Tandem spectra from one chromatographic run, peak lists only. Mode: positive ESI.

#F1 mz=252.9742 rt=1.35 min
| m/z | rel. int. |
|---|---|
| 96.9026 | 27 |
| 98.9312 | 25 |
| 104.9533 | 34 |
| 115.0693 | 46 |
| 116.9709 | 25 |
| 118.9466 | 22 |
| 118.9618 | 26 |
| 120.9587 | 29 |
| 128.9494 | 30 |
| 130.9256 | 18 |
| 130.9666 | 21 |
| 140.9229 | 19 |
| 142.0332 | 20 |
| 156.9786 | 18 |
| 165.9035 | 18 |
| 167.1506 | 22 |
| 167.9209 | 25 |
| 185.9255 | 26 |
| 188.0239 | 21 |
| 195.9383 | 18 |
| 198.9281 | 100 |
| 200.9256 | 24 |
| 201.9289 | 30 |
| 216.9371 | 66 |
| 232.9492 | 17 |
| 234.8974 | 29 |
| 234.9492 | 40 |
| 236.9595 | 20 |

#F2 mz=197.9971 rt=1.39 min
| m/z | rel. int. |
|---|---|
| 85.9511 | 53 |
| 112.9483 | 30 |
| 118.9640 | 32 |
| 120.9411 | 31 |
| 120.9565 | 34 |
| 122.9434 | 31 |
| 128.9517 | 36 |
| 132.9281 | 30 |
| 134.9388 | 32 |
| 138.9488 | 82 |
| 139.1094 | 12 |
| 139.9605 | 33 |
| 140.9542 | 23 |
| 156.9633 | 100 |
| 158.9662 | 38 |
| 174.9699 | 64 |
| 175.9693 | 31 |
| 187.1106 | 35 |
| 187.2087 | 5 |

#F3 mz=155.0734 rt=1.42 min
| m/z | rel. int. |
|---|---|
| 94.9009 | 35 |
| 106.9632 | 100 |
| 116.9300 | 31 |
| 124.9756 | 34 |
| 133.9767 | 54 |
| 152.9500 | 35 |

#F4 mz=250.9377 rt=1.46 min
| m/z | rel. int. |
|---|---|
| 113.0562 | 27 |
| 120.9542 | 20 |
| 131.9500 | 33 |
| 144.0493 | 23 |
| 152.1066 | 29 |
| 152.9572 | 24 |
| 158.9271 | 23 |
| 164.9346 | 18 |
| 168.9618 | 21 |
| 169.0549 | 24 |
| 170.0060 | 9 |
| 171.0665 | 22 |
| 172.9643 | 30 |
| 174.9989 | 25 |
| 178.9095 | 23 |
| 191.9468 | 24 |
| 194.9226 | 17 |
| 198.9273 | 20 |
| 209.1046 | 22 |
| 213.9795 | 38 |
| 214.9181 | 16 |
| 216.9393 | 56 |
| 217.9516 | 21 |
| 227.2519 | 11 |
| 231.0300 | 22 |
| 233.1039 | 25 |
| 234.9479 | 100 |
| 235.1353 | 12 |

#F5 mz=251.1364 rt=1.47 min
| m/z | rel. int. |
|---|---|
| 49.0624 | 24 |
| 117.9955 | 20 |
| 119.0812 | 14 |
| 126.0346 | 40 |
| 130.0047 | 29 |
| 143.9729 | 26 |
| 147.0050 | 30 |
| 147.1160 | 14 |
| 173.9342 | 36 |
| 174.9831 | 35 |
| 176.9342 | 22 |
| 177.1726 | 11 |
| 179.0506 | 30 |
| 184.9740 | 29 |
| 185.9254 | 29 |
| 196.8838 | 14 |
| 198.9286 | 44 |
| 199.9284 | 28 |
| 200.8723 | 23 |
| 209.9228 | 22 |
| 212.9559 | 34 |
| 216.9300 | 30 |
| 232.9125 | 34 |
| 234.9500 | 100 |
| 235.9517 | 56 |
| 236.0609 | 24 |
| 236.9517 | 30 |
| 249.1925 | 24 |

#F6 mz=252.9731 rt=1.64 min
| m/z | rel. int. |
|---|---|
| 85.8701 | 24 |
| 110.0712 | 29 |
| 117.9460 | 26 |
| 140.9089 | 10 |
| 144.9061 | 26 |
| 149.9033 | 10 |
| 153.0978 | 16 |
| 154.9975 | 17 |
| 156.9723 | 31 |
| 163.1174 | 14 |
| 166.9579 | 23 |
| 167.9159 | 20 |
| 191.9333 | 25 |
| 192.0464 | 6 |
| 198.9276 | 55 |
| 199.9176 | 17 |
| 208.9180 | 10 |
| 216.9372 | 44 |
| 217.9403 | 21 |
| 218.9375 | 23 |
| 220.9477 | 23 |
| 234.9483 | 100 |
| 235.0075 | 17 |
| 235.9483 | 25 |
| 236.9470 | 28 |

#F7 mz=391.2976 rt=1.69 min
| m/z | rel. int. |
|---|---|
| 134.1148 | 23 |
| 149.0214 | 100 |
| 150.0200 | 28 |
| 265.1078 | 31 |
| 270.0239 | 29 |
| 275.1270 | 34 |
| 276.8431 | 21 |
| 279.2227 | 22 |
| 280.0248 | 19 |
| 283.1108 | 26 |
| 298.8976 | 31 |
| 308.3831 | 31 |
| 316.8358 | 28 |
| 319.8152 | 21 |
| 327.3589 | 24 |
| 332.8555 | 4 |
| 338.1381 | 19 |
| 344.1892 | 28 |
| 354.8879 | 31 |
| 355.8591 | 34 |
| 370.9020 | 33 |
| 389.2429 | 24 |
| 389.3041 | 35 |

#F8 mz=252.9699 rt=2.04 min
| m/z | rel. int. |
|---|---|
| 81.0644 | 28 |
| 126.0905 | 37 |
| 128.9449 | 27 |
| 136.9254 | 39 |
| 138.9545 | 40 |
| 151.0726 | 32 |
| 165.8997 | 21 |
| 174.9858 | 33 |
| 177.2124 | 20 |
| 180.9145 | 32 |
| 183.9199 | 31 |
| 184.9714 | 26 |
| 195.9578 | 23 |
| 197.8794 | 26 |
| 198.9291 | 88 |
| 199.9252 | 29 |
| 204.9152 | 31 |
| 208.1072 | 59 |
| 208.9219 | 35 |
| 216.9370 | 86 |
| 218.9196 | 27 |
| 232.8610 | 23 |
| 234.9472 | 100 |
| 234.9736 | 38 |
| 235.9510 | 33 |
| 236.9478 | 32 |
| 237.0927 | 14 |
| 237.8595 | 14 |

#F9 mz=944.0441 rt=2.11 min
| m/z | rel. int. |
|---|---|
| 99.0102 | 62 |
| 679.5995 | 86 |
| 696.6200 | 76 |
| 718.7250 | 31 |
| 832.6306 | 59 |
| 904.0648 | 100 |

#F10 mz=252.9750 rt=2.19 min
| m/z | rel. int. |
|---|---|
| 116.9795 | 25 |
| 124.9556 | 40 |
| 125.0067 | 30 |
| 127.0243 | 38 |
| 129.0219 | 26 |
| 132.9535 | 30 |
| 137.1003 | 30 |
| 152.9574 | 36 |
| 162.9064 | 31 |
| 165.8922 | 22 |
| 166.9526 | 23 |
| 166.9989 | 30 |
| 167.9261 | 25 |
| 174.9807 | 25 |
| 175.1098 | 23 |
| 183.9095 | 28 |
| 184.9201 | 30 |
| 194.9089 | 31 |
| 196.9511 | 25 |
| 198.9276 | 100 |
| 198.9494 | 31 |
| 201.9149 | 28 |
| 208.9265 | 26 |
| 214.0759 | 32 |
| 216.9361 | 43 |
| 217.9277 | 30 |
| 218.9168 | 24 |
| 234.9468 | 78 |

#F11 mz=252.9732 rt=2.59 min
| m/z | rel. int. |
|---|---|
| 109.0626 | 37 |
| 109.0980 | 28 |
| 121.9523 | 25 |
| 122.9721 | 22 |
| 131.0166 | 33 |
| 168.9179 | 29 |
| 173.9290 | 36 |
| 174.9911 | 44 |
| 178.9042 | 26 |
| 180.9160 | 34 |
| 193.9069 | 41 |
| 198.9278 | 100 |
| 199.9257 | 20 |
| 200.9175 | 36 |
| 205.0634 | 23 |
| 208.9206 | 25 |
| 209.9546 | 36 |
| 214.9123 | 28 |
| 216.9389 | 32 |
| 217.9458 | 41 |
| 225.0446 | 31 |
| 234.9478 | 100 |
| 234.9828 | 38 |
| 235.9601 | 56 |
| 236.9498 | 51 |

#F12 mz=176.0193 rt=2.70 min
| m/z | rel. int. |
|---|---|
| 97.9577 | 16 |
| 97.9714 | 15 |
| 101.9432 | 15 |
| 106.9920 | 13 |
| 117.0377 | 12 |
| 120.9516 | 42 |
| 122.9478 | 20 |
| 124.9712 | 19 |
| 133.9284 | 14 |
| 133.9745 | 27 |
| 134.9392 | 9 |
| 138.9509 | 100 |
| 140.9575 | 32 |
| 143.0480 | 7 |
| 144.0544 | 18 |
| 150.9602 | 16 |
| 156.9647 | 50 |
| 158.9702 | 36 |
| 165.0269 | 15 |
| 166.9578 | 14 |
| 168.9672 | 24 |
| 170.9575 | 18 |

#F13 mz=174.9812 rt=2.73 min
| m/z | rel. int. |
|---|---|
| 88.9514 | 23 |
| 91.0511 | 22 |
| 100.9527 | 18 |
| 104.9431 | 17 |
| 105.0695 | 19 |
| 106.9940 | 14 |
| 107.9617 | 25 |
| 116.9348 | 20 |
| 118.9097 | 18 |
| 120.9519 | 56 |
| 122.9518 | 21 |
| 124.9666 | 18 |
| 133.0315 | 19 |
| 133.9790 | 26 |
| 138.9506 | 100 |
| 138.9756 | 13 |
| 141.9597 | 13 |
| 142.9789 | 22 |
| 143.9515 | 24 |
| 150.9528 | 17 |
| 154.9502 | 29 |
| 156.9631 | 36 |
| 157.9586 | 18 |
| 158.1178 | 15 |
| 158.9572 | 16 |
| 158.9749 | 24 |
| 166.9499 | 27 |
| 168.9490 | 12 |

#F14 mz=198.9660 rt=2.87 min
| m/z | rel. int. |
|---|---|
| 106.9982 | 36 |
| 116.9322 | 30 |
| 117.9935 | 41 |
| 120.9544 | 40 |
| 138.9506 | 100 |
| 139.9418 | 40 |
| 140.9466 | 30 |
| 148.9397 | 25 |
| 156.9608 | 63 |
| 157.9577 | 35 |
| 157.9802 | 26 |
| 158.9701 | 44 |
| 162.0108 | 30 |
| 167.9545 | 34 |
| 168.9982 | 23 |
| 170.9626 | 9 |
| 174.9696 | 33 |
| 175.9747 | 34 |

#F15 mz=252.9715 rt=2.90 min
| m/z | rel. int. |
|---|---|
| 118.9555 | 22 |
| 134.9393 | 26 |
| 135.9400 | 16 |
| 142.9243 | 27 |
| 148.0812 | 18 |
| 154.9282 | 20 |
| 156.9763 | 21 |
| 158.0955 | 25 |
| 164.9247 | 24 |
| 168.9855 | 27 |
| 174.9230 | 22 |
| 180.9229 | 20 |
| 183.0198 | 10 |
| 183.9094 | 23 |
| 198.9284 | 21 |
| 199.9168 | 26 |
| 199.9381 | 20 |
| 209.9262 | 15 |
| 212.9332 | 24 |
| 216.9440 | 15 |
| 217.9375 | 23 |
| 218.9347 | 17 |
| 226.7606 | 21 |
| 233.8557 | 8 |
| 234.9483 | 100 |
| 235.9465 | 19 |
| 236.9392 | 20 |
| 239.9242 | 31 |

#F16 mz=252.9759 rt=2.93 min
| m/z | rel. int. |
|---|---|
| 96.9712 | 26 |
| 117.9935 | 29 |
| 119.9517 | 29 |
| 146.9183 | 40 |
| 148.8960 | 36 |
| 149.9007 | 38 |
| 155.9156 | 37 |
| 156.9786 | 25 |
| 166.9655 | 25 |
| 167.9132 | 26 |
| 168.9206 | 35 |
| 173.9108 | 41 |
| 177.8968 | 33 |
| 182.9173 | 43 |
| 183.9146 | 30 |
| 195.9133 | 28 |
| 198.9263 | 30 |
| 200.9290 | 19 |
| 201.9375 | 42 |
| 208.0815 | 24 |
| 216.9250 | 26 |
| 216.9451 | 41 |
| 217.0185 | 12 |
| 217.9431 | 21 |
| 218.9403 | 43 |
| 234.1081 | 23 |
| 234.9473 | 100 |
| 236.9458 | 29 |

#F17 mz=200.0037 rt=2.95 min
| m/z | rel. int. |
|---|---|
| 97.0475 | 21 |
| 104.9593 | 38 |
| 106.9877 | 75 |
| 108.9379 | 21 |
| 112.9271 | 30 |
| 116.9751 | 45 |
| 121.0746 | 35 |
| 122.9479 | 33 |
| 138.9524 | 77 |
| 140.9483 | 38 |
| 142.9597 | 12 |
| 148.9371 | 67 |
| 150.0053 | 40 |
| 156.9604 | 52 |
| 158.9687 | 79 |
| 159.0249 | 40 |
| 160.9742 | 39 |
| 162.9417 | 33 |
| 174.0996 | 27 |
| 174.9820 | 45 |
| 175.9771 | 18 |
| 176.9633 | 38 |
| 176.9819 | 100 |
| 184.9740 | 37 |
| 194.9865 | 15 |

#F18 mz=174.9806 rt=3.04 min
| m/z | rel. int. |
|---|---|
| 53.0161 | 12 |
| 76.9793 | 28 |
| 86.8742 | 35 |
| 96.9945 | 25 |
| 104.9918 | 23 |
| 107.9926 | 23 |
| 116.9319 | 27 |
| 116.9771 | 31 |
| 118.9594 | 21 |
| 120.9383 | 43 |
| 120.9541 | 23 |
| 121.9411 | 32 |
| 122.9507 | 22 |
| 124.0048 | 25 |
| 124.9753 | 21 |
| 130.0205 | 23 |
| 138.9515 | 100 |
| 138.9918 | 8 |
| 139.9491 | 35 |
| 140.9568 | 57 |
| 142.9833 | 33 |
| 150.9521 | 29 |
| 156.9605 | 55 |
| 157.9623 | 23 |
| 158.9739 | 30 |
| 161.8888 | 13 |

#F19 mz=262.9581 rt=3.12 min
| m/z | rel. int. |
|---|---|
| 110.1293 | 4 |
| 152.9274 | 22 |
| 155.0813 | 27 |
| 164.9804 | 28 |
| 171.9134 | 32 |
| 172.9405 | 24 |
| 173.9156 | 38 |
| 182.9007 | 27 |
| 182.9733 | 33 |
| 183.9061 | 24 |
| 196.9422 | 28 |
| 198.9303 | 19 |
| 199.9254 | 30 |
| 203.9132 | 30 |
| 208.9202 | 21 |
| 216.9414 | 100 |
| 218.9604 | 23 |
| 224.8695 | 16 |
| 224.9292 | 15 |
| 226.9217 | 31 |
| 231.9594 | 42 |
| 234.9394 | 34 |
| 244.9352 | 46 |

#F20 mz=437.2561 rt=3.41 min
| m/z | rel. int. |
|---|---|
| 124.1003 | 84 |
| 134.9436 | 79 |
| 221.9751 | 54 |
| 249.0700 | 37 |
| 260.9115 | 70 |
| 261.0465 | 61 |
| 262.8505 | 100 |
| 280.0747 | 65 |
| 312.8414 | 61 |
| 332.3400 | 56 |
| 336.0806 | 26 |
| 343.8495 | 46 |
| 344.8283 | 33 |
| 350.6890 | 46 |
| 354.0740 | 77 |
| 359.8350 | 47 |
| 361.8539 | 51 |
| 364.8664 | 79 |
| 369.8983 | 65 |
| 380.8498 | 67 |
| 384.8884 | 65 |
| 385.8379 | 72 |
| 396.8783 | 61 |
| 403.1560 | 77 |

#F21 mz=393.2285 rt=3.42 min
| m/z | rel. int. |
|---|---|
| 123.0119 | 57 |
| 140.1372 | 30 |
| 148.0616 | 52 |
| 149.0196 | 100 |
| 150.0396 | 35 |
| 152.9548 | 42 |
| 173.0587 | 40 |
| 192.9354 | 30 |
| 194.9005 | 37 |
| 201.0333 | 57 |
| 227.0780 | 36 |
| 227.1320 | 48 |
| 254.1278 | 31 |
| 276.9394 | 36 |
| 286.8473 | 39 |
| 305.2281 | 41 |
| 308.8728 | 34 |
| 310.1158 | 37 |
| 319.8759 | 37 |
| 324.8718 | 33 |
| 328.8372 | 34 |
| 330.9629 | 50 |
| 336.8877 | 34 |
| 350.8719 | 46 |
| 353.2583 | 32 |
| 354.8950 | 34 |
| 358.9373 | 34 |
| 360.3829 | 46 |

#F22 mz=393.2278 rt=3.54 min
| m/z | rel. int. |
|---|---|
| 121.0768 | 46 |
| 122.0555 | 38 |
| 149.0207 | 100 |
| 157.0108 | 36 |
| 164.0410 | 42 |
| 181.0991 | 37 |
| 211.0981 | 35 |
| 224.1778 | 39 |
| 250.0855 | 41 |
| 261.0561 | 39 |
| 274.8992 | 48 |
| 289.8550 | 40 |
| 301.8365 | 41 |
| 301.8849 | 41 |
| 311.8951 | 41 |
| 316.8852 | 51 |
| 323.8534 | 37 |
| 326.2037 | 39 |
| 329.3929 | 44 |
| 341.2487 | 40 |
| 351.8640 | 52 |
| 354.3249 | 41 |
| 357.8742 | 35 |
| 361.1462 | 39 |
| 370.8367 | 44 |
| 371.0782 | 49 |
| 391.1835 | 52 |
| 391.2215 | 40 |

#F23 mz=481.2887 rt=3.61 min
| m/z | rel. int. |
|---|---|
| 101.0707 | 84 |
| 107.9658 | 62 |
| 110.0772 | 96 |
| 120.0802 | 76 |
| 135.0522 | 20 |
| 190.0954 | 69 |
| 201.1290 | 65 |
| 281.0949 | 56 |
| 300.9070 | 73 |
| 301.1281 | 56 |
| 315.0808 | 65 |
| 332.8481 | 29 |
| 343.1449 | 56 |
| 351.1363 | 73 |
| 367.1739 | 64 |
| 382.9384 | 38 |
| 416.2975 | 22 |
| 417.0004 | 31 |
| 418.0415 | 18 |
| 419.9115 | 56 |
| 420.3317 | 67 |
| 433.1846 | 96 |
| 438.9410 | 100 |
| 463.7730 | 78 |
| 479.2319 | 58 |

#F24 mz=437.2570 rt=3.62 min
| m/z | rel. int. |
|---|---|
| 129.1055 | 55 |
| 135.0501 | 75 |
| 136.0767 | 68 |
| 141.0576 | 77 |
| 145.0618 | 79 |
| 193.1567 | 57 |
| 211.1418 | 100 |
| 251.1383 | 86 |
| 300.9040 | 57 |
| 308.9709 | 61 |
| 314.0681 | 71 |
| 314.8587 | 45 |
| 319.1111 | 70 |
| 331.8870 | 70 |
| 338.9001 | 70 |
| 340.9000 | 62 |
| 345.1023 | 75 |
| 359.4315 | 46 |
| 366.3587 | 82 |
| 370.8372 | 84 |
| 372.8676 | 57 |
| 392.1230 | 87 |
| 402.2777 | 75 |
| 404.4604 | 87 |
| 406.7131 | 61 |
| 419.1416 | 57 |
| 423.2059 | 71 |
| 424.0867 | 70 |

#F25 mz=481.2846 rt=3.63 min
| m/z | rel. int. |
|---|---|
| 97.9891 | 29 |
| 233.1255 | 48 |
| 238.9445 | 79 |
| 246.1169 | 48 |
| 250.0765 | 38 |
| 251.1036 | 50 |
| 313.2081 | 69 |
| 325.8556 | 64 |
| 330.9268 | 59 |
| 338.9074 | 47 |
| 340.0076 | 55 |
| 340.3820 | 95 |
| 340.7934 | 48 |
| 350.3838 | 100 |
| 355.3452 | 60 |
| 361.4040 | 76 |
| 370.8526 | 71 |
| 371.3395 | 71 |
| 374.0061 | 28 |
| 376.1378 | 64 |
| 381.2193 | 24 |
| 384.8342 | 48 |
| 387.3724 | 66 |
| 391.2083 | 57 |
| 426.8538 | 24 |
| 439.8595 | 90 |
| 441.2089 | 74 |
| 457.2260 | 45 |

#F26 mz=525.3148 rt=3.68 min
| m/z | rel. int. |
|---|---|
| 183.1379 | 69 |
| 205.1317 | 81 |
| 243.1375 | 60 |
| 260.9630 | 57 |
| 301.1489 | 72 |
| 302.1341 | 66 |
| 303.1452 | 66 |
| 328.1588 | 86 |
| 335.0306 | 72 |
| 340.1871 | 60 |
| 341.1643 | 100 |
| 343.7205 | 50 |
| 363.0667 | 71 |
| 396.2007 | 53 |
| 400.8495 | 78 |
| 405.0366 | 64 |
| 410.8939 | 59 |
| 414.1279 | 84 |
| 418.6564 | 95 |
| 430.9094 | 86 |
| 432.8245 | 64 |
| 447.9356 | 86 |
| 448.8123 | 53 |
| 453.4498 | 59 |
| 454.3148 | 71 |
| 492.8169 | 72 |
| 511.2297 | 57 |
| 523.3024 | 57 |

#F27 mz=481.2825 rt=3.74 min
| m/z | rel. int. |
|---|---|
| 120.0801 | 54 |
| 130.0659 | 31 |
| 215.1719 | 54 |
| 228.0957 | 23 |
| 239.8988 | 63 |
| 277.1245 | 77 |
| 301.1176 | 54 |
| 304.0952 | 58 |
| 322.1221 | 85 |
| 345.0573 | 65 |
| 346.0378 | 63 |
| 347.3163 | 62 |
| 350.3609 | 85 |
| 353.0970 | 60 |
| 355.8851 | 85 |
| 359.3479 | 58 |
| 374.0440 | 58 |
| 393.9770 | 19 |
| 395.3530 | 63 |
| 399.3682 | 100 |
| 411.9716 | 71 |
| 432.2322 | 83 |
| 461.2217 | 52 |
| 461.2859 | 71 |
| 474.7327 | 40 |
| 478.5392 | 62 |
| 479.2448 | 46 |
| 479.4976 | 33 |

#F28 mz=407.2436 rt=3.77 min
| m/z | rel. int. |
|---|---|
| 113.0645 | 56 |
| 196.9673 | 73 |
| 207.0458 | 58 |
| 208.1068 | 65 |
| 227.0896 | 56 |
| 268.9224 | 59 |
| 274.8923 | 67 |
| 276.8693 | 70 |
| 278.7436 | 67 |
| 295.1651 | 61 |
| 299.1898 | 61 |
| 304.8243 | 64 |
| 305.1649 | 45 |
| 306.1532 | 59 |
| 321.1616 | 68 |
| 328.2088 | 61 |
| 333.8581 | 100 |
| 340.8992 | 65 |
| 350.8824 | 59 |
| 365.0294 | 52 |
| 386.2206 | 48 |
| 386.7567 | 56 |
| 388.9008 | 88 |
| 391.2003 | 48 |
| 397.2308 | 55 |
| 405.1678 | 64 |
| 405.2203 | 80 |
| 405.2643 | 68 |

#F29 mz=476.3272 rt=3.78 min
| m/z | rel. int. |
|---|---|
| 133.0858 | 100 |
| 134.0847 | 29 |
| 135.0891 | 21 |
| 170.0914 | 21 |
| 177.1087 | 26 |
| 187.8815 | 18 |
| 200.0632 | 22 |
| 205.0459 | 14 |
| 221.1067 | 20 |
| 266.0740 | 17 |
| 291.1132 | 21 |
| 305.1684 | 21 |
| 318.9290 | 21 |
| 360.8697 | 18 |
| 362.4292 | 31 |
| 363.1002 | 24 |
| 369.8557 | 15 |
| 370.3994 | 19 |
| 377.1681 | 23 |
| 383.6822 | 20 |
| 388.8222 | 27 |
| 388.9635 | 17 |
| 397.8419 | 21 |
| 399.8452 | 30 |
| 431.4873 | 15 |
| 443.7994 | 19 |
| 446.8067 | 25 |
| 473.3195 | 32 |

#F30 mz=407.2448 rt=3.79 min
| m/z | rel. int. |
|---|---|
| 163.0482 | 64 |
| 173.0112 | 52 |
| 223.0852 | 64 |
| 223.8796 | 33 |
| 226.0021 | 59 |
| 227.0860 | 69 |
| 250.9106 | 52 |
| 255.0895 | 74 |
| 263.1471 | 41 |
| 284.7504 | 74 |
| 284.8780 | 69 |
| 285.1166 | 60 |
| 294.0889 | 43 |
| 296.0171 | 50 |
| 297.8108 | 86 |
| 303.1377 | 57 |
| 304.1227 | 67 |
| 305.1628 | 95 |
| 319.8930 | 71 |
| 322.7865 | 47 |
| 340.9028 | 41 |
| 349.1806 | 40 |
| 359.2344 | 72 |
| 364.9115 | 69 |
| 388.1553 | 72 |
| 405.1579 | 72 |
| 405.1980 | 100 |
| 405.3080 | 62 |

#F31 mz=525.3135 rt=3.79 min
| m/z | rel. int. |
|---|---|
| 135.0845 | 42 |
| 159.0197 | 51 |
| 163.0228 | 53 |
| 166.0481 | 76 |
| 169.0081 | 56 |
| 179.1382 | 76 |
| 187.1048 | 58 |
| 199.0229 | 54 |
| 212.0214 | 78 |
| 220.8907 | 86 |
| 224.1597 | 95 |
| 226.0918 | 75 |
| 227.0925 | 59 |
| 292.1363 | 64 |
| 301.1346 | 46 |
| 347.1790 | 54 |
| 362.1716 | 61 |
| 370.1735 | 59 |
| 373.8435 | 81 |
| 384.8566 | 100 |
| 411.8500 | 66 |
| 426.2731 | 73 |
| 428.9442 | 68 |
| 445.7933 | 46 |
| 504.8987 | 63 |
| 509.3000 | 54 |
| 509.5337 | 75 |
| 523.2943 | 53 |

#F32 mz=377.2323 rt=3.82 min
| m/z | rel. int. |
|---|---|
| 95.0869 | 91 |
| 107.0515 | 82 |
| 146.0580 | 87 |
| 149.0584 | 53 |
| 177.0056 | 58 |
| 205.1144 | 85 |
| 216.0691 | 62 |
| 221.0418 | 60 |
| 242.0956 | 67 |
| 254.7433 | 33 |
| 264.1459 | 75 |
| 269.1511 | 22 |
| 273.0870 | 36 |
| 275.9164 | 60 |
| 277.3034 | 55 |
| 278.7870 | 36 |
| 282.8494 | 53 |
| 292.3611 | 100 |
| 311.0800 | 42 |
| 328.4001 | 89 |
| 329.8806 | 60 |
| 335.1615 | 78 |
| 339.0790 | 56 |
| 344.1225 | 85 |
| 375.1886 | 78 |

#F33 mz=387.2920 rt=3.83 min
| m/z | rel. int. |
|---|---|
| 65.9386 | 26 |
| 145.0930 | 18 |
| 158.1229 | 28 |
| 160.0509 | 23 |
| 170.9158 | 24 |
| 177.0457 | 17 |
| 178.1173 | 79 |
| 179.1175 | 17 |
| 187.0510 | 20 |
| 197.9328 | 19 |
| 205.1270 | 100 |
| 212.0597 | 23 |
| 218.1019 | 17 |
| 232.0723 | 26 |
| 243.8678 | 20 |
| 257.0651 | 18 |
| 258.1032 | 16 |
| 291.9128 | 21 |
| 302.8858 | 20 |
| 307.0603 | 18 |
| 307.1126 | 27 |
| 316.8682 | 21 |
| 319.8869 | 24 |
| 328.8917 | 21 |
| 329.0902 | 20 |
| 329.8706 | 25 |
| 340.3786 | 24 |
| 358.8509 | 26 |

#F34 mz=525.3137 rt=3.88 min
| m/z | rel. int. |
|---|---|
| 112.9886 | 98 |
| 133.0614 | 92 |
| 162.0210 | 74 |
| 186.9965 | 67 |
| 198.1961 | 69 |
| 213.1654 | 74 |
| 219.1024 | 72 |
| 223.1067 | 74 |
| 228.1292 | 95 |
| 241.1526 | 69 |
| 256.0672 | 66 |
| 264.0495 | 100 |
| 304.9920 | 71 |
| 313.8355 | 71 |
| 319.2393 | 64 |
| 343.1750 | 72 |
| 355.0791 | 67 |
| 382.7834 | 72 |
| 384.1787 | 82 |
| 389.7659 | 95 |
| 410.9319 | 77 |
| 413.2580 | 90 |
| 424.4805 | 93 |
| 460.0224 | 92 |
| 469.3887 | 66 |
| 498.2274 | 66 |
| 500.7763 | 64 |
| 523.2993 | 95 |

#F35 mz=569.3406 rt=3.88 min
| m/z | rel. int. |
|---|---|
| 184.9824 | 65 |
| 205.0950 | 56 |
| 230.0784 | 63 |
| 247.0985 | 68 |
| 310.1932 | 100 |
| 316.1706 | 56 |
| 354.1458 | 70 |
| 358.8810 | 68 |
| 390.2494 | 61 |
| 395.2154 | 57 |
| 399.7669 | 57 |
| 406.8538 | 63 |
| 409.8382 | 59 |
| 428.3192 | 59 |
| 428.8425 | 63 |
| 430.7530 | 67 |
| 436.8053 | 48 |
| 437.9083 | 78 |
| 454.7696 | 81 |
| 459.2287 | 80 |
| 465.3354 | 70 |
| 467.2437 | 72 |
| 486.5545 | 63 |
| 489.9806 | 59 |
| 517.2379 | 68 |
| 548.7382 | 56 |
| 562.9941 | 59 |
| 567.2952 | 81 |

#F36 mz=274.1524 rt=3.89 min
| m/z | rel. int. |
|---|---|
| 97.0163 | 66 |
| 107.0867 | 45 |
| 116.9731 | 44 |
| 152.9541 | 50 |
| 156.9637 | 45 |
| 160.9890 | 41 |
| 162.9115 | 48 |
| 171.0329 | 51 |
| 176.0672 | 52 |
| 177.0854 | 38 |
| 180.9441 | 50 |
| 190.9116 | 43 |
| 191.9360 | 49 |
| 193.0710 | 41 |
| 194.9090 | 43 |
| 210.1857 | 54 |
| 215.1110 | 35 |
| 215.7859 | 51 |
| 216.9421 | 44 |
| 220.0285 | 35 |
| 228.9416 | 43 |
| 231.1212 | 35 |
| 234.9484 | 100 |
| 240.1121 | 46 |
| 249.1458 | 40 |
| 253.9313 | 43 |
| 262.9381 | 54 |
| 269.9229 | 62 |

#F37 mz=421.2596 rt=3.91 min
| m/z | rel. int. |
|---|---|
| 112.0850 | 74 |
| 151.9106 | 100 |
| 159.0755 | 59 |
| 164.9170 | 57 |
| 178.1120 | 54 |
| 215.9030 | 74 |
| 221.1134 | 69 |
| 238.0349 | 48 |
| 243.1225 | 49 |
| 277.7120 | 59 |
| 292.1373 | 79 |
| 295.8230 | 52 |
| 296.1928 | 51 |
| 311.8642 | 87 |
| 319.0901 | 54 |
| 321.2090 | 54 |
| 325.9422 | 93 |
| 326.1542 | 92 |
| 335.1041 | 49 |
| 336.8589 | 59 |
| 347.8775 | 49 |
| 353.8800 | 82 |
| 362.9043 | 74 |
| 395.9637 | 52 |
| 415.7058 | 49 |
| 417.7862 | 52 |
| 419.1971 | 89 |
| 419.2332 | 59 |

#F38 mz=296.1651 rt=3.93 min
| m/z | rel. int. |
|---|---|
| 114.0914 | 54 |
| 118.0086 | 17 |
| 120.0738 | 65 |
| 166.0460 | 74 |
| 174.8885 | 65 |
| 183.1353 | 60 |
| 186.1075 | 49 |
| 186.9227 | 82 |
| 201.9176 | 97 |
| 204.0017 | 69 |
| 205.0948 | 74 |
| 208.8891 | 52 |
| 214.9184 | 65 |
| 215.0175 | 17 |
| 216.9070 | 49 |
| 221.9397 | 88 |
| 227.1471 | 52 |
| 230.9849 | 100 |
| 231.0575 | 49 |
| 232.9280 | 40 |
| 233.1042 | 32 |
| 234.1263 | 60 |
| 235.0836 | 49 |
| 247.0608 | 66 |
| 270.9538 | 26 |
| 273.1533 | 69 |
| 278.9304 | 49 |

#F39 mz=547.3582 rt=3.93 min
| m/z | rel. int. |
|---|---|
| 129.1009 | 43 |
| 133.0874 | 100 |
| 134.0869 | 37 |
| 135.0941 | 37 |
| 163.0943 | 25 |
| 177.1113 | 32 |
| 183.1326 | 36 |
| 223.0739 | 27 |
| 229.1674 | 28 |
| 241.1092 | 26 |
| 244.0853 | 32 |
| 255.0361 | 29 |
| 261.1144 | 33 |
| 301.9821 | 36 |
| 322.8267 | 49 |
| 360.8593 | 26 |
| 385.2404 | 25 |
| 404.8567 | 31 |
| 414.8009 | 39 |
| 417.8305 | 31 |
| 418.2985 | 25 |
| 433.8399 | 23 |
| 439.1627 | 43 |
| 455.2151 | 26 |
| 463.0281 | 26 |
| 472.0269 | 25 |
| 488.0481 | 32 |
| 495.7644 | 25 |

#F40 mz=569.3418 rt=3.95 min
| m/z | rel. int. |
|---|---|
| 114.9943 | 100 |
| 140.1039 | 67 |
| 183.1430 | 73 |
| 240.9170 | 59 |
| 249.1545 | 53 |
| 336.2188 | 86 |
| 339.4198 | 88 |
| 371.1814 | 71 |
| 384.2868 | 88 |
| 410.9861 | 63 |
| 412.9535 | 71 |
| 430.8468 | 71 |
| 432.9398 | 96 |
| 435.2164 | 63 |
| 442.8565 | 94 |
| 443.3467 | 57 |
| 450.3098 | 94 |
| 453.7841 | 53 |
| 455.1928 | 88 |
| 474.2294 | 69 |
| 474.8928 | 96 |
| 476.0516 | 73 |
| 478.7784 | 65 |
| 497.8750 | 90 |
| 516.2545 | 65 |
| 566.2606 | 61 |
| 567.2651 | 73 |
| 567.3362 | 55 |

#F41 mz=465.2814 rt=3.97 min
| m/z | rel. int. |
|---|---|
| 141.1022 | 73 |
| 148.1073 | 64 |
| 155.1011 | 68 |
| 199.1470 | 58 |
| 213.1212 | 80 |
| 225.1322 | 64 |
| 227.1346 | 71 |
| 229.1699 | 68 |
| 241.0468 | 56 |
| 243.2303 | 73 |
| 252.9135 | 56 |
| 253.1066 | 59 |
| 254.8988 | 64 |
| 256.1110 | 93 |
| 278.2122 | 73 |
| 289.8751 | 98 |
| 294.1230 | 69 |
| 334.8516 | 58 |
| 342.8423 | 100 |
| 345.2419 | 68 |
| 369.9400 | 73 |
| 370.8325 | 63 |
| 378.8438 | 58 |
| 382.8718 | 73 |
| 383.3627 | 80 |
| 403.2274 | 59 |
| 407.8328 | 58 |
| 445.2094 | 58 |

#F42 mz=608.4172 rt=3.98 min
| m/z | rel. int. |
|---|---|
| 117.0934 | 23 |
| 133.0870 | 92 |
| 135.0499 | 21 |
| 167.1040 | 25 |
| 175.0993 | 36 |
| 177.1113 | 100 |
| 178.1169 | 29 |
| 193.0982 | 23 |
| 213.0690 | 27 |
| 219.1196 | 24 |
| 221.1572 | 33 |
| 233.1190 | 27 |
| 265.1594 | 23 |
| 320.8622 | 21 |
| 388.0811 | 21 |
| 391.2990 | 31 |
| 413.2612 | 24 |
| 444.1982 | 31 |
| 449.8076 | 21 |
| 456.3063 | 27 |
| 474.3901 | 31 |
| 474.8064 | 27 |
| 480.8059 | 21 |
| 536.7922 | 33 |
| 552.7914 | 27 |
| 591.3499 | 36 |
| 593.3566 | 26 |
| 594.3801 | 23 |

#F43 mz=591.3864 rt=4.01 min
| m/z | rel. int. |
|---|---|
| 133.0833 | 100 |
| 133.8590 | 24 |
| 205.1344 | 46 |
| 216.1335 | 34 |
| 217.0708 | 25 |
| 233.1524 | 37 |
| 251.1095 | 33 |
| 263.1602 | 29 |
| 322.0684 | 37 |
| 346.6748 | 37 |
| 357.9871 | 31 |
| 359.9518 | 39 |
| 378.0309 | 36 |
| 385.3491 | 39 |
| 413.2774 | 36 |
| 419.4058 | 51 |
| 427.3055 | 49 |
| 448.1333 | 52 |
| 467.7074 | 35 |
| 481.2599 | 27 |
| 486.7070 | 26 |
| 492.3394 | 55 |
| 496.7567 | 47 |
| 499.1018 | 24 |
| 503.3484 | 35 |
| 512.2468 | 37 |
| 552.7726 | 32 |
| 589.2572 | 40 |

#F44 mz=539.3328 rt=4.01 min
| m/z | rel. int. |
|---|---|
| 125.0710 | 60 |
| 181.0481 | 57 |
| 185.1228 | 60 |
| 190.0816 | 43 |
| 197.1267 | 49 |
| 198.1368 | 100 |
| 205.1287 | 23 |
| 209.0613 | 60 |
| 218.0808 | 65 |
| 244.9532 | 51 |
| 299.8961 | 51 |
| 328.1658 | 51 |
| 342.0543 | 51 |
| 350.9907 | 82 |
| 368.8997 | 54 |
| 377.1916 | 51 |
| 381.2536 | 54 |
| 386.9213 | 23 |
| 387.1563 | 20 |
| 390.3822 | 26 |
| 404.4876 | 80 |
| 436.8708 | 51 |
| 451.2397 | 26 |
| 453.3647 | 22 |
| 465.4288 | 74 |
| 477.2860 | 72 |
| 482.2122 | 46 |
| 537.2410 | 48 |

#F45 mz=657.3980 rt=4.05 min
| m/z | rel. int. |
|---|---|
| 156.0645 | 63 |
| 177.1115 | 89 |
| 213.1504 | 52 |
| 241.0501 | 76 |
| 349.1883 | 48 |
| 355.2396 | 52 |
| 357.0425 | 59 |
| 404.1915 | 70 |
| 427.2809 | 56 |
| 428.1947 | 57 |
| 437.0706 | 100 |
| 441.2959 | 61 |
| 458.7715 | 70 |
| 474.2948 | 87 |
| 503.4065 | 59 |
| 513.8203 | 50 |
| 525.5126 | 57 |
| 526.8138 | 67 |
| 531.7179 | 81 |
| 565.7023 | 61 |
| 607.0782 | 80 |
| 611.3425 | 70 |
| 632.0162 | 70 |
| 637.3665 | 56 |
| 653.2779 | 48 |
| 655.3087 | 65 |
| 655.4010 | 52 |
| 655.4367 | 65 |

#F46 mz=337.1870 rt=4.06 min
| m/z | rel. int. |
|---|---|
| 98.0560 | 44 |
| 103.0391 | 43 |
| 111.0818 | 42 |
| 124.0802 | 53 |
| 133.0221 | 44 |
| 138.1180 | 51 |
| 140.9841 | 51 |
| 159.0650 | 56 |
| 172.9773 | 51 |
| 177.0692 | 58 |
| 177.1062 | 100 |
| 179.9518 | 61 |
| 211.0373 | 56 |
| 227.1017 | 55 |
| 234.1321 | 41 |
| 237.8685 | 57 |
| 252.9232 | 52 |
| 261.0915 | 43 |
| 277.0881 | 55 |
| 281.9096 | 55 |
| 290.8786 | 48 |
| 291.0592 | 51 |
| 292.8991 | 44 |
| 294.9165 | 52 |
| 300.1065 | 59 |
| 307.9321 | 57 |
| 309.7720 | 57 |
| 320.8944 | 52 |

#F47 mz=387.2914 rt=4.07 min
| m/z | rel. int. |
|---|---|
| 178.1190 | 22 |
| 179.1233 | 4 |
| 205.1297 | 100 |
| 206.1318 | 20 |

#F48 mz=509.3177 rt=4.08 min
| m/z | rel. int. |
|---|---|
| 49.0374 | 71 |
| 134.0942 | 64 |
| 139.0085 | 93 |
| 164.9219 | 60 |
| 230.1477 | 80 |
| 253.1198 | 53 |
| 255.7454 | 82 |
| 279.1265 | 65 |
| 280.0783 | 100 |
| 284.3045 | 58 |
| 291.1105 | 58 |
| 302.1516 | 64 |
| 317.1089 | 67 |
| 324.1440 | 69 |
| 325.2594 | 62 |
| 328.8950 | 69 |
| 328.9347 | 51 |
| 352.8657 | 55 |
| 354.3741 | 82 |
| 392.8918 | 80 |
| 396.8628 | 47 |
| 447.8686 | 65 |
| 448.7704 | 58 |
| 452.2388 | 64 |
| 497.2234 | 65 |
| 506.3365 | 51 |
| 507.2371 | 62 |
| 507.2823 | 55 |

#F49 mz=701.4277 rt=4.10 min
| m/z | rel. int. |
|---|---|
| 196.9625 | 63 |
| 270.9739 | 90 |
| 349.1523 | 69 |
| 365.3961 | 73 |
| 387.2908 | 47 |
| 412.8177 | 69 |
| 430.7453 | 67 |
| 433.5133 | 35 |
| 456.1506 | 71 |
| 461.1506 | 73 |
| 471.2324 | 63 |
| 514.3726 | 57 |
| 514.5803 | 61 |
| 521.7751 | 82 |
| 528.9054 | 94 |
| 550.3859 | 84 |
| 568.7455 | 61 |
| 568.7854 | 63 |
| 595.7319 | 88 |
| 599.5077 | 84 |
| 615.6434 | 51 |
| 624.2067 | 82 |
| 628.6104 | 80 |
| 681.4037 | 59 |
| 697.2057 | 47 |
| 698.2256 | 55 |
| 698.3782 | 100 |
| 699.3411 | 59 |

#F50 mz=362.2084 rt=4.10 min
| m/z | rel. int. |
|---|---|
| 71.0257 | 23 |
| 98.0543 | 15 |
| 126.0126 | 16 |
| 147.0392 | 15 |
| 156.1364 | 100 |
| 159.0806 | 16 |
| 177.1090 | 19 |
| 183.1472 | 79 |
| 203.2466 | 17 |
| 205.1312 | 27 |
| 205.2235 | 14 |
| 206.1464 | 17 |
| 214.9158 | 16 |
| 244.1572 | 15 |
| 249.1838 | 14 |
| 249.9101 | 16 |
| 277.0990 | 14 |
| 290.9073 | 16 |
| 313.8853 | 21 |
| 320.8990 | 18 |
| 334.0086 | 17 |
| 336.3772 | 15 |
| 338.0036 | 15 |
| 338.1793 | 15 |
| 338.9044 | 19 |
| 352.1451 | 15 |
| 359.6833 | 17 |
| 359.7605 | 16 |

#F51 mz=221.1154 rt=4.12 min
| m/z | rel. int. |
|---|---|
| 98.9866 | 43 |
| 116.9256 | 34 |
| 123.0074 | 33 |
| 126.0257 | 32 |
| 129.0647 | 56 |
| 133.0222 | 32 |
| 136.9301 | 32 |
| 138.0222 | 37 |
| 138.9592 | 51 |
| 139.0412 | 38 |
| 140.0453 | 43 |
| 142.0735 | 41 |
| 143.0264 | 36 |
| 157.0498 | 56 |
| 158.0451 | 38 |
| 160.9837 | 35 |
| 163.0536 | 30 |
| 171.0672 | 100 |
| 173.1319 | 31 |
| 175.0577 | 37 |
| 178.9229 | 38 |
| 186.0503 | 44 |
| 187.0453 | 34 |
| 191.0930 | 35 |
| 192.0599 | 38 |
| 207.0834 | 34 |
| 212.0957 | 73 |
| 213.0955 | 33 |

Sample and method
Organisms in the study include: Acropora, Porites
Mass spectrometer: maXis
This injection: material: coral or algae tissue disc; extract: 70% methanol; setting: Starbuck island; transect sample: E; method: maXis qTOF positive mode
Dataset: Southern Line Islands Coral Interactions metabolome
